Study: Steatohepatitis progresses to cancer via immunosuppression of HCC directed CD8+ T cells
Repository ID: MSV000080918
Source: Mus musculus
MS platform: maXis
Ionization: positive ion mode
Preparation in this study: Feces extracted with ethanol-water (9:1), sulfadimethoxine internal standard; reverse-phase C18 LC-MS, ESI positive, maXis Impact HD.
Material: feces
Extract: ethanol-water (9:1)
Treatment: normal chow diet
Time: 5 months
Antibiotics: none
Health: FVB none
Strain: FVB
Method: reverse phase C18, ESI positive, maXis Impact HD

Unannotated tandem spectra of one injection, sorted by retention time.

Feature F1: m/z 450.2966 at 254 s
450.297 1.000
448.283 0.105
448.252 0.104
434.275 0.102
425.392 0.089
404.284 0.101
303.130 0.080
163.113 0.144
120.082 0.086
110.074 0.155

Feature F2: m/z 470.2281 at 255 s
470.230 0.351
468.330 0.090
468.271 0.077
467.246 0.107
443.331 0.071
378.157 0.086
346.148 0.234
345.145 1.000
161.138 0.130
131.089 0.096

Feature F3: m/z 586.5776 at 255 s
583.242 0.234
582.241 0.766
581.746 1.000
480.278 0.362
463.270 0.369
462.262 0.564
359.134 0.309
337.247 0.227
299.176 0.287
167.114 0.255

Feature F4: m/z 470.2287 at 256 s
470.223 0.324
454.310 0.174
453.290 0.186
346.149 0.128
345.143 1.000
299.143 0.123
291.158 0.123
189.166 0.128
171.115 0.152
99.082 0.154

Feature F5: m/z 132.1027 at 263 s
132.101 1.000
122.016 0.052
86.098 0.451

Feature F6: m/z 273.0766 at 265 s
273.078 1.000
271.060 0.164
253.047 0.083
237.151 0.098
209.104 0.061
203.104 0.063
163.109 0.078
153.019 0.329
152.088 0.061
110.067 0.063

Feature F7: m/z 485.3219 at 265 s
485.324 1.000
483.314 0.262
483.278 0.292
467.306 0.342
451.303 0.288
449.300 0.387
359.163 0.279
145.104 0.250
133.107 0.262
121.100 0.325

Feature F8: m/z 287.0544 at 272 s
287.057 1.000
285.178 0.131
269.176 0.109
268.053 0.091
261.084 0.103
255.019 0.091
249.153 0.119
186.150 0.106
171.042 0.091
162.105 0.091

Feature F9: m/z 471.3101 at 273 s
471.308 0.700
454.305 0.750
453.298 0.714
435.294 0.750
303.051 0.714
223.135 0.814
175.146 0.886
173.135 1.000
161.133 0.643
161.096 0.679

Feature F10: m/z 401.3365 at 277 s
401.336 1.000
399.250 0.105
399.163 0.112
384.728 0.107
366.299 0.221
348.288 0.134
321.104 0.100
293.223 0.103
284.157 0.096
259.128 0.103

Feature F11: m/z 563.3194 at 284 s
563.320 1.000
561.305 0.038
560.812 0.030
560.313 0.103
555.229 0.032
554.889 0.047
465.254 0.061
462.271 0.040
373.274 0.027
160.043 0.041

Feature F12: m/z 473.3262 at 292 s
473.323 1.000
471.316 0.442
455.320 0.549
437.303 0.359
189.165 0.408
187.149 0.411
175.148 0.298
161.134 0.380
149.130 0.325
133.099 0.356
